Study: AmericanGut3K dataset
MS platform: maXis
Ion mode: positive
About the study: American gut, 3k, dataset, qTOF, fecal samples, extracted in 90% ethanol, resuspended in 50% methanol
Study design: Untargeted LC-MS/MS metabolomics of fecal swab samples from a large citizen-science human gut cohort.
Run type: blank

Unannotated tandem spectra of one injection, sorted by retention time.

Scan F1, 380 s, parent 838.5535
MAJOR, 33-100%: 838.5558
MODERATE, 8-33%: 147.0834 / 159.1170 / 213.1660 / 247.2043 / 327.2639 / 367.2697 / 368.2631 / 424.2669 / 476.1963 / 659.3757 / 717.4122 / 719.3945 / 777.4548 / 779.4296 / 835.4511 / 835.6261 / 835.7598

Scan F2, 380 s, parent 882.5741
MAJOR, 33-100%: 121.0671 / 247.2046 / 879.4830 / 880.4839 / 882.5720
MODERATE, 8-33%: 119.0848 / 161.0750 / 163.1126 / 165.0906 / 170.1313 / 209.1183 / 291.2252 / 461.3068 / 543.3463 / 761.4109 / 762.4504 / 821.4564 / 823.4804

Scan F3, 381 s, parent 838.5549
MAJOR, 33-100%: 838.5559
MODERATE, 8-33%: 117.0912 / 133.0854 / 205.1022 / 291.2310 / 367.2599 / 543.3666 / 659.4166 / 779.4365 / 835.5510
MINOR, 0-8%: 242.2768 / 337.2857 / 383.2614 / 719.4284 / 781.4214 / 835.4220 / 835.5154 / 835.7945

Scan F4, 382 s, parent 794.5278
MAJOR, 33-100%: 794.5271
MODERATE, 8-33%: 133.0871 / 135.1157 / 137.0939 / 173.1351 / 177.1101 / 247.2040 / 291.2305 / 292.2372 / 367.2642 / 415.6508 / 555.3665 / 569.3547 / 662.3806 / 735.4315 / 790.4426 / 791.5343 / 792.5754

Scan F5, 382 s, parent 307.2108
MAJOR, 33-100%: 305.2438
MODERATE, 8-33%: 155.0206 / 171.0151 / 307.2133
MINOR, 0-8%: 112.0711 / 153.0047 / 159.1062 / 172.0113 / 173.0135 / 189.0220 / 191.1101 / 223.1170 / 239.1127 / 239.9606 / 241.1260 / 264.0486 / 290.2241 / 305.2947

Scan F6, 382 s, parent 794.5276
MAJOR, 33-100%: 794.5294
MODERATE, 8-33%: 147.0829 / 247.2082 / 291.2307 / 733.4399 / 735.4279 / 791.5028 / 792.4825
MINOR, 0-8%: 133.1044 / 135.1153 / 413.3421 / 448.3181 / 495.3404 / 654.4165 / 673.4254 / 713.4293 / 791.3824 / 792.4314

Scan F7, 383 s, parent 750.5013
MAJOR, 33-100%: 750.5073
MODERATE, 8-33%: 89.0621 / 129.0686 / 133.0977 / 193.1019 / 207.1394 / 211.1315 / 243.0465 / 247.2711 / 283.1789 / 367.2617 / 403.2846 / 405.3378 / 409.2525 / 573.3321 / 691.3937 / 693.4204 / 747.5186

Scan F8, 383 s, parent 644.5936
MAJOR, 33-100%: 155.0193 / 171.0138
MODERATE, 8-33%: 172.0127 / 173.0118 / 391.3065 / 392.3102 / 407.3065 / 641.5700 / 644.5907
MINOR, 0-8%: 117.0904 / 137.0055 / 153.0036 / 157.0093 / 189.0255 / 367.2714 / 393.3046 / 408.3030 / 409.3004

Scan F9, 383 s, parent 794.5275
MAJOR, 33-100%: 794.5244
MODERATE, 8-33%: 247.2067 / 291.2324 / 449.3252 / 495.3000 / 514.3408 / 556.3633 / 735.3873
MINOR, 0-8%: 91.0557 / 101.0587 / 293.1583 / 433.2213 / 514.1376 / 553.3536 / 555.3658 / 615.3984 / 735.4233 / 792.5504

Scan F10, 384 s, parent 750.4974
MAJOR, 33-100%: 750.5067
MODERATE, 8-33%: 161.0842 / 235.1498 / 247.2105 / 263.2077 / 291.2258 / 367.2655 / 407.3494 / 409.2500 / 411.2928 / 511.3463 / 571.3657 / 573.3400 / 641.8710 / 692.3975 / 693.4005 / 694.3827 / 735.4234

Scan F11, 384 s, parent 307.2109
MAJOR, 33-100%: 305.2434 / 307.2137
MODERATE, 8-33%: 155.0180 / 171.0163 / 223.1159 / 239.1102 / 305.3047
MINOR, 0-8%: 95.0847 / 121.0942 / 137.0081 / 151.1213 / 153.0042 / 172.0204 / 190.0229 / 221.1157 / 251.8693 / 289.1772 / 305.1612

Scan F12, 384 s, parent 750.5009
MAJOR, 33-100%: 750.4966
MODERATE, 8-33%: 133.0848 / 247.2050 / 367.2609 / 383.2515 / 401.2629 / 405.3085 / 409.2667 / 694.3986 / 747.4838 / 748.4595 / 748.5090
MINOR, 0-8%: 89.0594 / 175.1320 / 369.2747 / 407.2731 / 415.2517 / 633.3674

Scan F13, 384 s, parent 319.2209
MAJOR, 33-100%: 319.2241
MINOR, 0-8%: 95.0507 / 101.0591 / 111.1144 / 137.0637 / 137.1296 / 153.1254 / 162.1280 / 177.1276 / 217.1535 / 232.1670 / 247.2483 / 249.2280 / 265.2536 / 269.9331 / 277.2135 / 285.1754 / 302.2383

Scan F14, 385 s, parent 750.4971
MAJOR, 33-100%: 750.5015
MODERATE, 8-33%: 177.1122 / 247.2067 / 291.2332 / 371.3325 / 403.3176 / 409.2742 / 451.3186 / 633.3637
MINOR, 0-8%: 133.0901 / 145.0945 / 147.0819 / 177.0892 / 209.1215 / 343.2125 / 405.2651 / 693.3829 / 747.4861

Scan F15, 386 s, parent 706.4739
MAJOR, 33-100%: 367.2654 / 706.4756
MODERATE, 8-33%: 121.0681 / 133.0852 / 184.0770 / 187.1496 / 247.2061 / 327.2729 / 361.2325 / 363.2529 / 469.3302 / 589.3680 / 647.3766 / 649.3827 / 703.5521
MINOR, 0-8%: 129.0733 / 381.2375 / 589.3275

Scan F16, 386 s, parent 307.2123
MAJOR, 33-100%: 305.2442
MODERATE, 8-33%: 155.0177 / 171.0148 / 239.1155 / 305.3008 / 307.2112
MINOR, 0-8%: 83.0815 / 95.0856 / 107.0590 / 117.0706 / 137.0123 / 156.0007 / 172.0156 / 177.1644 / 183.7957 / 197.1933 / 223.1181 / 224.1179

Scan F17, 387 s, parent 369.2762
MAJOR, 33-100%: 367.2633
MODERATE, 8-33%: 369.2753
MINOR, 0-8%: 77.0061 / 79.0571 / 81.0688 / 93.0743 / 95.0158 / 109.1024 / 133.1040 / 136.0446 / 161.0659 / 165.0855 / 168.0570 / 227.1244 / 335.2961 / 355.3078 / 365.3491 / 367.2139

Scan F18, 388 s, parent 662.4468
MAJOR, 33-100%: 171.0133 / 319.2229 / 367.2614 / 391.3066 / 643.5911 / 662.4508
MODERATE, 8-33%: 89.0593 / 135.1153 / 153.0058 / 155.0176 / 250.1372 / 279.2316 / 321.2360 / 328.2771 / 345.2791 / 368.2691 / 369.2490 / 605.3632

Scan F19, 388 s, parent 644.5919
MAJOR, 33-100%: 171.0143 / 644.5917
MODERATE, 8-33%: 137.0084 / 155.0190 / 172.0141 / 391.3058 / 392.3046 / 407.3082
MINOR, 0-8%: 153.0051 / 156.0220 / 173.0123 / 189.0246 / 303.2329 / 349.2735 / 393.3115 / 408.3030 / 409.3055 / 641.5632

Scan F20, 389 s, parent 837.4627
MAJOR, 33-100%: 837.4642
MODERATE, 8-33%: 109.1013 / 165.0960 / 171.0190 / 221.1373 / 367.2554 / 406.2714 / 537.3556 / 538.3652 / 657.4229 / 759.4356 / 779.4299 / 834.1266 / 834.4217 / 834.5139 / 835.4467 / 835.5035 / 835.7485

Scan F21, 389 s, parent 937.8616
MAJOR, 33-100%: 197.0117 / 213.0092 / 229.0001 / 247.0129 / 937.8698
MODERATE, 8-33%: 147.1149 / 182.9933 / 198.9905 / 199.0142 / 214.9856 / 217.0019 / 232.9984 / 435.2813 / 639.4201 / 699.4159 / 935.5225
MINOR, 0-8%: 248.0112 / 879.4814

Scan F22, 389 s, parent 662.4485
MAJOR, 33-100%: 367.2641 / 643.5927 / 662.4467
MODERATE, 8-33%: 153.0069 / 171.0130 / 247.2070 / 291.2321 / 605.3760 / 660.4464
MINOR, 0-8%: 117.0911 / 155.0176 / 319.2263 / 320.2291 / 321.2411 / 368.2674 / 391.3065 / 523.3604 / 545.3366

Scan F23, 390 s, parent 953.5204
MAJOR, 33-100%: 197.0102 / 213.0083 / 229.0003 / 247.0116 / 449.2902 / 701.5649 / 702.5800 / 893.4734 / 951.5242 / 951.8403
MODERATE, 8-33%: 95.0864 / 119.0859 / 231.0149 / 248.0201 / 653.3934 / 703.5602 / 894.4780 / 897.5469

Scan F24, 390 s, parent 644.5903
MAJOR, 33-100%: 171.0139 / 644.5917
MODERATE, 8-33%: 137.0061 / 153.0029 / 155.0186 / 172.0150 / 391.3066 / 407.2998
MINOR, 0-8%: 156.0192 / 173.0121 / 175.0103 / 189.0253 / 295.2310 / 367.2658 / 392.3079 / 408.3007 / 641.5604 / 642.4800

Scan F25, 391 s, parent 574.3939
MAJOR, 33-100%: 574.3935
MODERATE, 8-33%: 89.0598 / 121.1051 / 173.1346 / 211.1560 / 242.2827 / 247.2100 / 293.2054 / 294.3134 / 305.2487 / 321.2405 / 377.2961 / 497.3600 / 558.3896 / 571.3784 / 572.3304 / 572.3808 / 572.4205

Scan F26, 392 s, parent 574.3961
MAJOR, 33-100%: 574.3954
MODERATE, 8-33%: 89.0601 / 133.0845 / 242.2758 / 247.2070 / 291.2341 / 305.2422 / 377.3131 / 497.3350 / 571.3952 / 571.4465 / 572.4310
MINOR, 0-8%: 93.0696 / 117.0891 / 150.1375 / 232.1362 / 248.2180 / 317.2878

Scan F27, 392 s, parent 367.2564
MAJOR, 33-100%: 135.1187 / 136.0437 / 137.0511 / 166.1658 / 207.1773 / 213.0606 / 214.9837 / 222.8239 / 223.1355 / 231.0108 / 233.1952 / 248.0135 / 255.2150 / 301.2879 / 306.1797 / 334.2774 / 349.3221 / 365.2534

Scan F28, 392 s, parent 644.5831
MAJOR, 33-100%: 171.0138 / 644.5892
MODERATE, 8-33%: 153.0012 / 155.0197 / 172.0147 / 391.3044 / 407.3041
MINOR, 0-8%: 121.0995 / 137.0090 / 156.0189 / 173.0118 / 205.1156 / 367.2638 / 392.3071 / 393.3050 / 408.3039 / 409.2969 / 641.5648

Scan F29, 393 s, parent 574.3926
MAJOR, 33-100%: 574.3953
MODERATE, 8-33%: 317.2789 / 437.3297 / 529.3698
MINOR, 0-8%: 81.0720 / 89.0599 / 117.0919 / 123.1153 / 133.0854 / 247.2054 / 291.2268 / 294.3112 / 305.2412 / 319.2362 / 321.2468 / 497.3484 / 568.6314 / 571.4213

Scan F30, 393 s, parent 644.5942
MAJOR, 33-100%: 171.0135
MODERATE, 8-33%: 137.0083 / 153.0015 / 155.0187 / 156.0192 / 172.0145 / 391.3067 / 392.3093 / 407.3000 / 644.5923
MINOR, 0-8%: 157.0178 / 173.0124 / 175.0101 / 189.0250 / 305.2440 / 389.2932 / 408.2992 / 641.5718

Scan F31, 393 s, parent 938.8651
MAJOR, 33-100%: 229.0026 / 938.8706
MODERATE, 8-33%: 182.9956 / 194.9963 / 197.0106 / 213.0098 / 214.9864 / 217.0003 / 230.0015 / 231.0195 / 232.9963 / 247.0122 / 248.0124 / 757.4456
MINOR, 0-8%: 198.9857 / 214.0078 / 233.9921 / 935.5748

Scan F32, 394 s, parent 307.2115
MAJOR, 33-100%: 171.0142 / 305.2453 / 307.2119
MODERATE, 8-33%: 155.0184 / 239.1146
MINOR, 0-8%: 137.0077 / 138.1408 / 139.0293 / 153.0018 / 163.1547 / 173.0306 / 223.1181 / 224.1183 / 240.1126 / 264.2676 / 303.2879 / 305.1893 / 305.2987

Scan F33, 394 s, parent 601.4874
MAJOR, 33-100%: 213.0073 / 229.0030 / 247.0114 / 601.4827
MODERATE, 8-33%: 163.1470 / 197.0131 / 198.9898 / 200.0178 / 221.1555 / 231.0182 / 232.9955 / 248.0117 / 305.2398 / 319.2207 / 321.2467 / 581.5386 / 582.5409 / 599.4354

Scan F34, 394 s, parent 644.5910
MAJOR, 33-100%: 171.0142 / 391.3069 / 644.5925
MODERATE, 8-33%: 137.0079 / 153.0022 / 155.0194 / 172.0147 / 173.0119 / 407.3015 / 408.3013 / 641.5728
MINOR, 0-8%: 117.0904 / 156.0181 / 157.0172 / 255.2329 / 303.2277 / 392.3038 / 409.3098

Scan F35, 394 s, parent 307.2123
MAJOR, 33-100%: 171.0131 / 305.2450 / 307.2112
MODERATE, 8-33%: 155.0178 / 223.1197
MINOR, 0-8%: 95.0868 / 99.0448 / 153.0038 / 156.0164 / 156.1451 / 172.0143 / 189.0226 / 224.1227 / 236.2368 / 239.1162 / 290.2919 / 305.1551 / 305.2936

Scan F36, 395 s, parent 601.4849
MAJOR, 33-100%: 197.0113 / 247.0120 / 601.4885
MODERATE, 8-33%: 198.9901 / 213.0068 / 214.9851 / 215.0226 / 216.9972 / 229.0014 / 231.0166 / 232.9963 / 248.9889 / 281.1080 / 305.2472 / 319.2227 / 321.2419 / 581.5298 / 598.5802

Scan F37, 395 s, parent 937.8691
MAJOR, 33-100%: 213.0068 / 229.0014 / 937.8580
MODERATE, 8-33%: 194.9976 / 197.0099 / 209.1291 / 214.0102 / 214.9855 / 216.9996 / 229.9997 / 231.0029 / 233.9960 / 247.0136 / 435.2733
MINOR, 0-8%: 199.0077 / 200.9881 / 215.9830 / 880.5370

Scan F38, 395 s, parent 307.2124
MAJOR, 33-100%: 171.0140 / 305.2437 / 307.2117
MODERATE, 8-33%: 155.0175 / 223.1188 / 239.1126
MINOR, 0-8%: 95.0509 / 97.0991 / 121.0152 / 137.0063 / 139.0223 / 153.0024 / 154.0008 / 172.0132 / 189.0244 / 224.1183 / 239.0743 / 240.1020

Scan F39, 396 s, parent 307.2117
MAJOR, 33-100%: 171.0134 / 305.2444 / 307.2117
MODERATE, 8-33%: 153.0039 / 155.0193 / 223.1190 / 239.1147
MINOR, 0-8%: 85.0342 / 138.0079 / 172.0117 / 173.0092 / 189.0249 / 213.0558 / 224.1001 / 290.2797 / 305.1579 / 305.2064 / 305.2995

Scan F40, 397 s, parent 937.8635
MAJOR, 33-100%: 937.8625
MODERATE, 8-33%: 197.0107 / 198.9873 / 213.0055 / 214.9915 / 229.0021 / 232.9964 / 247.0128 / 435.2761 / 935.4929
MINOR, 0-8%: 145.1012 / 227.1759 / 231.0066 / 249.0082 / 637.4192 / 639.3957 / 877.5061 / 934.5320

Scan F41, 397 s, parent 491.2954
MAJOR, 33-100%: 491.2980
MODERATE, 8-33%: 488.3503 / 489.3149 / 489.3661
MINOR, 0-8%: 158.0778 / 171.0122 / 173.0070 / 175.1331 / 232.9619 / 235.1716 / 239.1140 / 241.1098 / 283.2654 / 345.7721 / 370.2190 / 373.2758 / 405.1892 / 433.2986

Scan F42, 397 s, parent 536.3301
MAJOR, 33-100%: 536.3262
MODERATE, 8-33%: 177.0515 / 253.2121 / 255.2342 / 283.2560 / 515.4332 / 533.3920 / 533.4074 / 534.3719
MINOR, 0-8%: 228.1783 / 230.2137 / 238.2006 / 239.1138 / 255.2023 / 307.2566 / 347.2476 / 432.3586 / 474.4789

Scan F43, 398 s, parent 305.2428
MAJOR, 33-100%: 305.2447
MINOR, 0-8%: 81.0712 / 123.0822 / 153.0029 / 155.0121 / 171.0126 / 180.1377 / 199.1536 / 223.1183 / 232.0055 / 236.7903 / 239.1136 / 249.2162 / 264.2662 / 283.7510 / 294.0186 / 299.7094 / 303.2248

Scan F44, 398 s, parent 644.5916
MAJOR, 33-100%: 171.0141 / 391.3080 / 644.5896
MODERATE, 8-33%: 137.0085 / 153.0043 / 155.0185 / 156.0163 / 172.0144 / 173.0109 / 255.2362 / 407.3016
MINOR, 0-8%: 121.0109 / 367.2614 / 392.3091 / 393.3136 / 408.3093 / 641.4312 / 641.5640

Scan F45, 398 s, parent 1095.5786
MAJOR, 33-100%: 915.5035 / 1095.5656
MODERATE, 8-33%: 147.1169 / 172.1190 / 369.2806 / 735.4415 / 798.4428 / 859.4920 / 917.4810 / 977.5455 / 1037.5325 / 1038.5455 / 1040.5914 / 1091.6238 / 1092.5490 / 1092.6340 / 1093.5787 / 1093.6699

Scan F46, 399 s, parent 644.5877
MAJOR, 33-100%: 171.0140 / 391.3057 / 644.5907
MODERATE, 8-33%: 137.0090 / 153.0034 / 155.0184 / 172.0154 / 173.0101 / 392.3110 / 407.3013
MINOR, 0-8%: 156.0172 / 157.0160 / 189.0227 / 255.2323 / 408.3056 / 409.2934 / 641.5536 / 642.5615

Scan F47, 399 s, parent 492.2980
MAJOR, 33-100%: 492.2997
MODERATE, 8-33%: 171.0120 / 239.2595 / 255.2363 / 373.2694 / 405.2015 / 433.2910 / 438.1372 / 475.4031 / 489.3588
MINOR, 0-8%: 161.1202 / 240.1163 / 267.0035 / 277.2555 / 283.2170 / 336.7529 / 337.7305 / 477.4103

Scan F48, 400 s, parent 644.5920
MAJOR, 33-100%: 171.0142 / 391.3063 / 644.5886
MODERATE, 8-33%: 155.0184 / 172.0140 / 392.3093 / 407.3024
MINOR, 0-8%: 137.0091 / 153.0028 / 156.0185 / 157.0207 / 173.0116 / 189.0224 / 389.2933 / 408.3023 / 409.3001 / 523.3745 / 641.5689

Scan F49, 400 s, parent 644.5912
MAJOR, 33-100%: 171.0135 / 391.3072 / 644.5920
MODERATE, 8-33%: 153.0033 / 155.0187 / 172.0153 / 173.0129 / 392.3036 / 407.3002 / 641.5630
MINOR, 0-8%: 121.0130 / 137.0073 / 154.0008 / 189.0235 / 393.3066 / 408.3091 / 409.3000 / 642.5632

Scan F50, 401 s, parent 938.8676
MAJOR, 33-100%: 213.0076 / 229.0014 / 938.8658
MODERATE, 8-33%: 179.0009 / 197.0124 / 198.9877 / 214.9876 / 217.0024 / 231.0148 / 232.9955 / 247.0107 / 248.0129 / 249.0071 / 935.5302
MINOR, 0-8%: 182.9974 / 196.9777 / 435.2820 / 759.4422

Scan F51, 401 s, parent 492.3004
MAJOR, 33-100%: 492.2995
MODERATE, 8-33%: 171.0140 / 251.0481 / 269.1061 / 307.1198 / 330.9208 / 345.7677 / 348.2884 / 373.2621 / 373.2841 / 375.2593 / 433.2950 / 475.3964
MINOR, 0-8%: 97.1026 / 216.9682 / 222.1559 / 264.2001 / 336.2663

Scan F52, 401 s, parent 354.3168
MAJOR, 33-100%: 313.2911 / 331.3035 / 354.3177
MODERATE, 8-33%: 79.0217 / 93.0387 / 95.0162 / 117.0733 / 131.0883 / 314.2952 / 332.3047 / 349.3113
MINOR, 0-8%: 75.0281 / 81.0703 / 113.0256 / 135.0845 / 147.0857 / 163.1169 / 350.3130

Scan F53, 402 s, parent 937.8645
MAJOR, 33-100%: 213.0063 / 937.8622
MODERATE, 8-33%: 197.0135 / 198.9914 / 214.0051 / 214.9852 / 217.0024 / 229.0002 / 230.0007 / 231.0144 / 232.9972 / 233.9983 / 247.0117 / 248.0103 / 435.2789
MINOR, 0-8%: 198.0093 / 232.0136 / 935.5240

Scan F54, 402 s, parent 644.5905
MAJOR, 33-100%: 171.0147 / 391.3069 / 644.5928
MODERATE, 8-33%: 153.0042 / 155.0191 / 172.0125 / 173.0147 / 392.3048 / 407.3024
MINOR, 0-8%: 95.0863 / 137.0105 / 154.0039 / 156.0210 / 189.0249 / 389.2935 / 393.3008 / 408.3031 / 641.5582

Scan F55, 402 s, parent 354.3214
MAJOR, 33-100%: 331.3031 / 354.3203
MODERATE, 8-33%: 77.0061 / 95.0169 / 113.0263 / 131.0887 / 313.2929 / 314.2952 / 332.3052 / 349.3130
MINOR, 0-8%: 93.0377 / 117.0743 / 135.0832 / 147.0853 / 149.0984 / 181.1233 / 333.3057 / 350.3132

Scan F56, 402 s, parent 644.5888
MAJOR, 33-100%: 155.0191 / 171.0132 / 391.3070 / 644.5922
MODERATE, 8-33%: 153.0040 / 172.0159 / 392.3077 / 407.2998
MINOR, 0-8%: 137.0096 / 139.0253 / 173.0113 / 189.0249 / 343.2971 / 408.3034 / 409.3065 / 641.4310 / 641.4767 / 641.5557

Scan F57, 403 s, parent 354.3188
MAJOR, 33-100%: 331.3037 / 354.3170
MODERATE, 8-33%: 75.0267 / 79.0216 / 93.0373 / 95.0159 / 113.0271 / 117.0737 / 131.0885 / 135.0836 / 147.0830 / 149.1000 / 313.2914 / 332.3030 / 349.3122
MINOR, 0-8%: 77.0065 / 97.1001 / 314.2945

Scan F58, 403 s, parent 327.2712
MAJOR, 33-100%: 327.2713
MODERATE, 8-33%: 77.0064 / 95.0169 / 113.0266
MINOR, 0-8%: 78.0063 / 83.0864 / 95.0857 / 96.0217 / 97.1023 / 117.0373 / 131.0519 / 146.0676 / 245.1926 / 249.2602 / 284.2880 / 293.2734 / 321.3023 / 325.2543

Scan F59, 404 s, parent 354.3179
MAJOR, 33-100%: 313.2906 / 331.3033 / 332.3042 / 354.3197
MODERATE, 8-33%: 75.0270 / 77.0060 / 79.0217 / 93.0374 / 95.0153 / 113.0254 / 117.0731 / 131.0892 / 149.0969 / 314.2938 / 333.3027 / 349.3121 / 350.3148
MINOR, 0-8%: 147.0836

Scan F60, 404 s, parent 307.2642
MAJOR, 33-100%: 305.2442
MODERATE, 8-33%: 307.2602
MINOR, 0-8%: 83.0896 / 95.0645 / 107.0702 / 110.0581 / 111.1160 / 133.0983 / 135.1181 / 153.0067 / 164.1194 / 187.1224 / 205.1926 / 267.2687 / 302.1485 / 305.1531 / 305.1989 / 305.3059
